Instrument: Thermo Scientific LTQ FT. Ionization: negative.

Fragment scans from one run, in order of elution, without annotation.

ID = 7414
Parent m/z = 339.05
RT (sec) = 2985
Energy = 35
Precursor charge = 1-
mass/charge | height
271.04 | 100.0
272.06 | 15.3
293.04 | 3.3

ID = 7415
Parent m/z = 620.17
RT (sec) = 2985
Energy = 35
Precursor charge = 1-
mass/charge | height
206.98 | 6.3
271.06 | 100.0
354.93 | 11.3
457.34 | 45.4
466.20 | 7.0
484.47 | 9.9
550.06 | 8.5
550.67 | 14.4
552.17 | 8.1
552.97 | 11.1
560.92 | 8.4
573.03 | 45.6
574.05 | 62.4
574.95 | 50.0
576.31 | 13.1
598.59 | 7.1
601.02 | 14.2
602.32 | 7.2

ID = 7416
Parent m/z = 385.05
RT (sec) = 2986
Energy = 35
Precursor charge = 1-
mass/charge | height
271.02 | 18.6
338.84 | 100.0
340.03 | 6.0
347.85 | 19.5
348.98 | 2.8

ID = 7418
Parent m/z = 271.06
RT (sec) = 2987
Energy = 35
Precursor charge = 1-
mass/charge | height
106.98 | 2.1
119.05 | 2.5
124.97 | 2.5
150.92 | 100.0
151.96 | 6.3
165.00 | 4.1
176.90 | 12.8

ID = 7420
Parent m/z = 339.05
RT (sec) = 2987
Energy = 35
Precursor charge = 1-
mass/charge | height
271.01 | 100.0
272.01 | 14.2
280.79 | 2.2
292.93 | 3.6

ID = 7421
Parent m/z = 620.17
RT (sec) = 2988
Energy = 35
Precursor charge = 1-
mass/charge | height
271.11 | 100.0
305.95 | 17.5
375.11 | 14.8
457.16 | 63.8
484.29 | 17.2
484.95 | 14.6
492.37 | 13.5
529.81 | 17.3
543.09 | 17.5
550.66 | 19.3
551.71 | 32.7
552.65 | 36.5
570.30 | 16.4
572.07 | 24.9
572.93 | 56.3
573.99 | 69.8
575.03 | 38.5
603.22 | 23.7

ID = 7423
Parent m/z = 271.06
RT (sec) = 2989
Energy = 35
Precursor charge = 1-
mass/charge | height
106.97 | 2.4
119.06 | 2.6
125.00 | 2.0
150.93 | 100.0
151.92 | 6.1
165.04 | 3.6
176.92 | 16.4

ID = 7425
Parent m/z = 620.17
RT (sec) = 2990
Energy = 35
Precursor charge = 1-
mass/charge | height
271.06 | 100.0
306.06 | 11.3
416.99 | 8.0
457.29 | 29.7
458.45 | 11.0
464.56 | 8.4
482.32 | 13.8
484.93 | 16.8
545.04 | 7.7
551.31 | 14.6
552.58 | 34.6
558.06 | 11.2
571.99 | 31.4
573.00 | 29.0
573.81 | 76.0
574.69 | 33.9
601.27 | 13.3
602.47 | 10.6

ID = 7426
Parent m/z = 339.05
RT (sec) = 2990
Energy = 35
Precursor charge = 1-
mass/charge | height
270.95 | 100.0
271.94 | 18.6
280.90 | 2.8
293.03 | 3.1

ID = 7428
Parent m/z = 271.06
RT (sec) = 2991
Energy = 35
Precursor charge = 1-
mass/charge | height
106.97 | 3.5
124.99 | 2.3
150.92 | 100.0
151.88 | 6.7
165.00 | 4.4
177.01 | 14.1

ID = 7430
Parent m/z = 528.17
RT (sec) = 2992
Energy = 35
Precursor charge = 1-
mass/charge | height
271.06 | 100.0
272.01 | 9.7
407.12 | 53.6
408.12 | 15.5
409.17 | 11.1
410.25 | 4.5
441.01 | 14.4
450.07 | 99.2
451.17 | 30.2
458.65 | 3.4
460.20 | 5.3
460.92 | 20.7
468.75 | 14.2
470.92 | 7.7
481.02 | 10.2
482.80 | 4.2
484.08 | 8.1
509.80 | 4.0

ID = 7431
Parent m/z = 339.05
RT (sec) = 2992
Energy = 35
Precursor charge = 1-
mass/charge | height
270.99 | 100.0
272.10 | 14.6
280.84 | 4.2
292.90 | 3.3

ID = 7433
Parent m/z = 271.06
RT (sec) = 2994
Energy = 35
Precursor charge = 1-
mass/charge | height
107.01 | 3.0
119.11 | 2.1
150.91 | 100.0
151.96 | 6.8
164.91 | 3.7
176.90 | 15.0

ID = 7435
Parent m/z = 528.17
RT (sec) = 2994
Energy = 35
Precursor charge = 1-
mass/charge | height
270.98 | 83.3
272.12 | 12.5
407.14 | 47.3
408.19 | 10.8
409.17 | 14.6
410.09 | 3.8
441.06 | 6.2
450.09 | 100.0
451.07 | 30.8
460.89 | 22.9
466.04 | 5.0
468.75 | 19.3
469.77 | 3.2
470.92 | 5.7
480.91 | 13.3
481.88 | 5.5
484.09 | 12.7
509.88 | 3.2

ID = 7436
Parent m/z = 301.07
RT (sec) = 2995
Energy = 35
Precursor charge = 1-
mass/charge | height
106.93 | 4.6
125.01 | 2.6
149.03 | 4.5
150.94 | 100.0
151.93 | 7.4
164.92 | 6.9
176.91 | 8.7
257.01 | 2.7
269.97 | 2.6
283.03 | 3.9
286.01 | 6.0

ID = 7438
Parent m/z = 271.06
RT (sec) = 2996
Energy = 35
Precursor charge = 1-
mass/charge | height
107.03 | 2.8
118.95 | 2.6
150.89 | 100.0
151.96 | 6.6
165.04 | 3.2
176.96 | 16.0

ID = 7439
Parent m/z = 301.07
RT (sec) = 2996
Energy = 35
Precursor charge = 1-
mass/charge | height
106.91 | 5.7
148.99 | 4.9
150.89 | 100.0
152.02 | 6.5
164.84 | 7.6
177.00 | 9.6
257.03 | 5.0
282.96 | 2.6
286.08 | 5.5

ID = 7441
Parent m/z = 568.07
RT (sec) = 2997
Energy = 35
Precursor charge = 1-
mass/charge | height
206.99 | 16.5
218.92 | 3.4
243.17 | 2.7
304.02 | 18.7
322.75 | 2.1
343.05 | 2.3
347.85 | 100.0
353.01 | 2.1
447.09 | 2.1
498.82 | 4.6
500.85 | 7.3
506.39 | 4.0
508.86 | 2.1
510.92 | 2.4
520.80 | 7.8
521.87 | 7.9
522.98 | 7.8
525.13 | 4.2

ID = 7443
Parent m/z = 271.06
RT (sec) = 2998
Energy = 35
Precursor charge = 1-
mass/charge | height
106.98 | 2.6
118.94 | 3.6
124.97 | 2.2
150.93 | 100.0
151.94 | 7.0
164.97 | 4.3
176.96 | 16.0
177.90 | 2.1
227.07 | 2.2

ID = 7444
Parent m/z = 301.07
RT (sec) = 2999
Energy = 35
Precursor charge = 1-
mass/charge | height
106.96 | 3.3
149.00 | 5.1
150.89 | 100.0
151.89 | 6.5
164.95 | 7.9
176.89 | 9.0
257.03 | 4.1
286.06 | 6.3

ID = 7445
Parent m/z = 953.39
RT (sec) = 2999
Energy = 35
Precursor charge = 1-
mass/charge | height
643.17 | 4.2
661.23 | 100.0
662.30 | 4.7
703.21 | 4.5
864.78 | 2.3
908.84 | 7.3

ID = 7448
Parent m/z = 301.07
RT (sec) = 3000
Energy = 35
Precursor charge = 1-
mass/charge | height
107.00 | 5.9
148.99 | 4.8
150.89 | 100.0
151.92 | 6.7
164.99 | 6.0
176.96 | 9.5
257.09 | 3.2
285.98 | 4.8

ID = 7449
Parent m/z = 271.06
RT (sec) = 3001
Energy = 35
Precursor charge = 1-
mass/charge | height
106.98 | 2.7
118.94 | 2.8
150.92 | 100.0
151.94 | 7.2
165.04 | 3.9
176.96 | 13.5

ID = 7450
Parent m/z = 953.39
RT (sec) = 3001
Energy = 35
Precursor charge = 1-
mass/charge | height
643.21 | 3.9
661.25 | 100.0
662.23 | 2.0
703.22 | 6.4
864.83 | 4.1
908.88 | 6.3

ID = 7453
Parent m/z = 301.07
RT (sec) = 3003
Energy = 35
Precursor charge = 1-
mass/charge | height
106.85 | 5.3
149.02 | 3.7
150.93 | 100.0
151.90 | 6.2
164.93 | 5.7
176.99 | 7.5
257.11 | 4.2
258.08 | 2.1
286.03 | 5.8

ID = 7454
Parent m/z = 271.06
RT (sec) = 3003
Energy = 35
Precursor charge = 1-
mass/charge | height
106.94 | 3.1
118.93 | 2.1
150.95 | 100.0
151.89 | 6.2
165.02 | 4.6
176.95 | 15.6

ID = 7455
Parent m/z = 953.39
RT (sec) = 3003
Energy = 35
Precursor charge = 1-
mass/charge | height
643.19 | 5.4
661.19 | 100.0
703.22 | 5.6
864.91 | 2.8
908.78 | 5.7

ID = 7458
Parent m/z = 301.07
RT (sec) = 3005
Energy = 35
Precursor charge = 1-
mass/charge | height
106.97 | 4.4
149.06 | 4.3
150.90 | 100.0
151.99 | 6.9
164.94 | 4.8
177.03 | 8.4
257.01 | 4.1
285.91 | 7.0

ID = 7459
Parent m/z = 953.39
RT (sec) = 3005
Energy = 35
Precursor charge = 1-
mass/charge | height
619.36 | 2.5
643.10 | 3.1
661.20 | 100.0
662.21 | 2.0
703.15 | 5.8
864.82 | 3.1
908.81 | 6.2

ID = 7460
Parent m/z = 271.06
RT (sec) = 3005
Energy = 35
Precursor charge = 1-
mass/charge | height
106.99 | 3.0
118.94 | 2.5
150.89 | 100.0
151.88 | 6.1
164.95 | 4.1
176.91 | 15.1

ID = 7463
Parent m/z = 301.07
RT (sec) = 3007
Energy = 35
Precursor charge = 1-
mass/charge | height
106.91 | 5.5
149.05 | 4.8
150.95 | 100.0
151.94 | 7.8
165.07 | 6.3
177.04 | 8.1
257.04 | 3.0
285.97 | 5.3

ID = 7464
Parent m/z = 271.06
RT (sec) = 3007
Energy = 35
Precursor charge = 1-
mass/charge | height
107.02 | 3.6
119.06 | 2.5
150.91 | 100.0
151.96 | 6.5
164.98 | 3.8
176.88 | 16.6

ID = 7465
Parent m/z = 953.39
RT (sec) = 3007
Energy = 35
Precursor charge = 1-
mass/charge | height
619.32 | 2.3
643.16 | 5.8
661.19 | 100.0
662.27 | 2.2
703.19 | 6.4
865.05 | 4.2
909.07 | 5.4

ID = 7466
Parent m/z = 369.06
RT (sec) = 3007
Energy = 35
mass/charge | height
301.03 | 100.0
302.05 | 18.1

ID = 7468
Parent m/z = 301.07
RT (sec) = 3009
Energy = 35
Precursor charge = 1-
mass/charge | height
106.99 | 5.1
149.01 | 3.7
150.93 | 100.0
151.89 | 7.4
164.99 | 6.0
176.98 | 7.3
257.03 | 4.0
286.05 | 6.1

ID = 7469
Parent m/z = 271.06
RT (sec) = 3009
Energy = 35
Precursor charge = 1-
mass/charge | height
106.87 | 3.1
118.88 | 2.1
150.92 | 100.0
151.92 | 6.5
164.89 | 5.0
176.92 | 16.0
226.88 | 2.1

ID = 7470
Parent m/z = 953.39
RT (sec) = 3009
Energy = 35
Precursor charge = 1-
mass/charge | height
619.31 | 2.2
643.20 | 4.9
661.23 | 100.0
662.26 | 7.7
703.29 | 4.9
864.90 | 2.6
907.31 | 2.1
908.99 | 6.1
933.30 | 2.0

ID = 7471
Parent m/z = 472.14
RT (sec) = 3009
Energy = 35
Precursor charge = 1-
mass/charge | height
271.02 | 36.3
351.00 | 100.0
352.12 | 14.9

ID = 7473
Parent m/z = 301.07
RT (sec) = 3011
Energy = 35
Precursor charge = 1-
mass/charge | height
106.96 | 4.5
149.05 | 4.9
150.90 | 100.0
151.92 | 7.8
164.90 | 5.9
176.96 | 8.6
257.03 | 3.6
258.06 | 2.2
286.01 | 6.0

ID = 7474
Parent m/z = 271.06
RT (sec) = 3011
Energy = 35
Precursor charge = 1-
mass/charge | height
92.88 | 2.1
106.94 | 2.7
125.04 | 2.5
150.89 | 100.0
151.96 | 6.7
165.01 | 4.1
177.02 | 18.1

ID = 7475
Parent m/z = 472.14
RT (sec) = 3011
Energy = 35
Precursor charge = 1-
mass/charge | height
271.00 | 39.3
351.05 | 100.0
352.12 | 13.6

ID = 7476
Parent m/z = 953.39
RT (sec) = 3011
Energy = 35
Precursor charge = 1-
mass/charge | height
643.25 | 3.2
661.24 | 100.0
662.18 | 6.9
703.17 | 7.0
864.99 | 4.2
906.99 | 5.0
908.22 | 5.0
908.98 | 8.1
910.17 | 2.9
933.00 | 2.9
934.04 | 3.1

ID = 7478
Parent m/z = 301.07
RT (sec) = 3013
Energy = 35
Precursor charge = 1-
mass/charge | height
106.97 | 5.3
149.05 | 4.2
150.91 | 100.0
151.92 | 7.6
165.05 | 5.3
176.96 | 9.8
241.93 | 2.1
257.09 | 3.2
286.01 | 10.8

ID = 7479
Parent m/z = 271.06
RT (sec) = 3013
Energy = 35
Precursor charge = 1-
mass/charge | height
106.99 | 3.0
118.96 | 2.4
124.94 | 2.5
150.89 | 100.0
151.99 | 6.3
165.02 | 4.7
176.91 | 20.4

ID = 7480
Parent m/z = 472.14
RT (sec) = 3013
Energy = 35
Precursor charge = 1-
mass/charge | height
271.10 | 36.9
351.08 | 100.0
352.21 | 12.8

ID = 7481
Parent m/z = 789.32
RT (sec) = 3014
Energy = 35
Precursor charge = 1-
mass/charge | height
455.17 | 4.2
497.19 | 100.0
539.10 | 7.9
581.14 | 3.6
640.91 | 7.1
700.70 | 10.4
702.18 | 3.7
719.30 | 7.3
721.35 | 8.5
725.93 | 3.7
740.71 | 7.1
741.64 | 11.8
742.70 | 16.2
743.51 | 15.6
744.46 | 6.8
745.24 | 3.9
769.67 | 11.3
772.15 | 5.5

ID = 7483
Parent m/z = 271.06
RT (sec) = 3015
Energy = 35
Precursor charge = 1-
mass/charge | height
106.94 | 4.6
118.96 | 3.6
125.01 | 2.6
150.95 | 100.0
151.96 | 9.1
164.96 | 5.4
176.95 | 26.0
178.05 | 2.7
227.12 | 2.3

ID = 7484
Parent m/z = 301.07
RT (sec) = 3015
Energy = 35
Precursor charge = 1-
mass/charge | height
106.97 | 5.2
149.01 | 5.8
150.91 | 100.0
151.90 | 6.5
164.92 | 4.8
177.01 | 8.3
257.12 | 3.6
286.08 | 18.8
287.05 | 2.4

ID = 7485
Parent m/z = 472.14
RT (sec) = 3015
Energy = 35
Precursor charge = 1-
mass/charge | height
271.07 | 37.5
351.07 | 100.0
352.09 | 13.4

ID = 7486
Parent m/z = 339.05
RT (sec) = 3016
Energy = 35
mass/charge | height
271.00 | 100.0
271.95 | 15.2
293.05 | 3.7

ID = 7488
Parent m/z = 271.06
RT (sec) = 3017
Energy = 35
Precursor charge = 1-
mass/charge | height
106.99 | 3.4
119.04 | 3.3
124.94 | 3.3
150.88 | 100.0
151.87 | 6.8
165.03 | 4.9
176.89 | 25.9
178.01 | 2.5

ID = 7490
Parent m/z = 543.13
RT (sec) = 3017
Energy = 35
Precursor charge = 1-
mass/charge | height
270.99 | 100.0
301.00 | 2.1

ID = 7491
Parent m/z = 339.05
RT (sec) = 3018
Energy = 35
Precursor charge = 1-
mass/charge | height
271.02 | 100.0
272.00 | 15.2
292.98 | 3.9

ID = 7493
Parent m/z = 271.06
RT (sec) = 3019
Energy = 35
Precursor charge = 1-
mass/charge | height
106.92 | 3.4
118.99 | 2.1
150.90 | 100.0
151.95 | 6.1
165.01 | 5.7
176.91 | 18.6
178.02 | 2.4

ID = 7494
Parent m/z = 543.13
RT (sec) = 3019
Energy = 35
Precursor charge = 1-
mass/charge | height
271.02 | 100.0

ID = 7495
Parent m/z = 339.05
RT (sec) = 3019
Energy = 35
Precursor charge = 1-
mass/charge | height
271.02 | 100.0
272.00 | 13.3
293.10 | 3.3

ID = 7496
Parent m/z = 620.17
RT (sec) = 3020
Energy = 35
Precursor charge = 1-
mass/charge | height
206.99 | 23.2
271.03 | 20.9
304.09 | 19.4
347.92 | 100.0
574.03 | 2.1

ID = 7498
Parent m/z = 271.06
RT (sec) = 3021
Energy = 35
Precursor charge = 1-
mass/charge | height
92.85 | 2.5
106.92 | 4.2
118.97 | 3.9
150.95 | 100.0
151.94 | 7.1
165.00 | 5.0
176.94 | 24.9

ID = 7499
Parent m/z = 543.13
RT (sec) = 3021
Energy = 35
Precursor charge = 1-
mass/charge | height
270.99 | 100.0

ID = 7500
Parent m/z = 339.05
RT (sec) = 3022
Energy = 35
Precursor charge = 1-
mass/charge | height
271.02 | 100.0
271.99 | 14.1
293.02 | 3.7

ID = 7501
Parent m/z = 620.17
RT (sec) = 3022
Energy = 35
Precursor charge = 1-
mass/charge | height
206.99 | 26.6
271.03 | 16.5
304.04 | 19.9
347.81 | 100.0
574.61 | 2.0

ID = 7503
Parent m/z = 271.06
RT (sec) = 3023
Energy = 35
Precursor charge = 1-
mass/charge | height
93.02 | 2.3
106.97 | 2.8
124.96 | 3.4
150.89 | 100.0
152.01 | 7.2
165.03 | 5.5
176.95 | 26.8
178.02 | 2.6

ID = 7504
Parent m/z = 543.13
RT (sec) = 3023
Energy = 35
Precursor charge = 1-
mass/charge | height
270.98 | 100.0

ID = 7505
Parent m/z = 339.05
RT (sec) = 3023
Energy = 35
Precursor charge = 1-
mass/charge | height
271.03 | 100.0
272.01 | 13.9
293.06 | 3.3

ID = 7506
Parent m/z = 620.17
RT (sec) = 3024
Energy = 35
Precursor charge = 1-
mass/charge | height
206.94 | 22.4
271.03 | 16.3
304.08 | 21.7
347.87 | 100.0
574.06 | 3.2

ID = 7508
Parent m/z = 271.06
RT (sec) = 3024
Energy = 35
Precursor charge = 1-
mass/charge | height
92.89 | 2.5
107.00 | 4.0
119.06 | 2.5
124.95 | 2.4
150.90 | 100.0
151.89 | 6.5
164.97 | 5.0
176.93 | 21.5
177.94 | 2.5

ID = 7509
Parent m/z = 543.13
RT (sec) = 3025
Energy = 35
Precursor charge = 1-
mass/charge | height
271.00 | 100.0

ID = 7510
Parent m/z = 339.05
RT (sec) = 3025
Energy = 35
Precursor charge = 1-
mass/charge | height
271.02 | 100.0
271.97 | 14.8
292.88 | 2.9

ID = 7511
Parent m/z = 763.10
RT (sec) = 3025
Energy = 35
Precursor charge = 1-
mass/charge | height
271.13 | 47.9
489.42 | 40.8
490.35 | 48.5
491.03 | 32.8
542.97 | 40.1
581.08 | 35.6
600.41 | 32.1
675.93 | 39.6
699.49 | 30.8
716.70 | 100.0
717.38 | 28.6
738.88 | 27.7
739.81 | 35.7
741.23 | 35.0
743.35 | 77.0
744.33 | 38.0
745.07 | 58.5
746.26 | 31.9

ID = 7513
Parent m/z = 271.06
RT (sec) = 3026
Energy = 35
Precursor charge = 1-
mass/charge | height
92.97 | 2.2
106.97 | 2.6
118.98 | 3.1
150.96 | 100.0
151.99 | 7.5
165.10 | 4.5
176.97 | 24.7

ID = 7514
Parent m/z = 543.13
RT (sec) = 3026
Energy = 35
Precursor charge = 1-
mass/charge | height
271.00 | 100.0

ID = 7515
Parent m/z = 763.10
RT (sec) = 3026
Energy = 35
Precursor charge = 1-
mass/charge | height
271.09 | 47.4
479.18 | 54.1
480.41 | 21.9
488.90 | 18.0
490.59 | 100.0
509.58 | 17.7
581.16 | 17.6
599.32 | 29.9
621.16 | 18.0
635.09 | 18.1
702.99 | 19.8
714.92 | 46.5
715.72 | 18.3
716.70 | 64.5
718.97 | 49.8
739.32 | 28.2
741.37 | 40.1
743.33 | 40.2

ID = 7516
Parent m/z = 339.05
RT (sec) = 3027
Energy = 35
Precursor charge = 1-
mass/charge | height
271.01 | 100.0
271.98 | 15.4
292.97 | 3.4

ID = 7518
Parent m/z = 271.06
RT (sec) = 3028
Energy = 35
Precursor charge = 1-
mass/charge | height
92.93 | 2.1
106.96 | 4.3
118.93 | 2.7
150.95 | 100.0
151.99 | 7.4
165.01 | 5.2
176.96 | 23.6
178.14 | 2.4
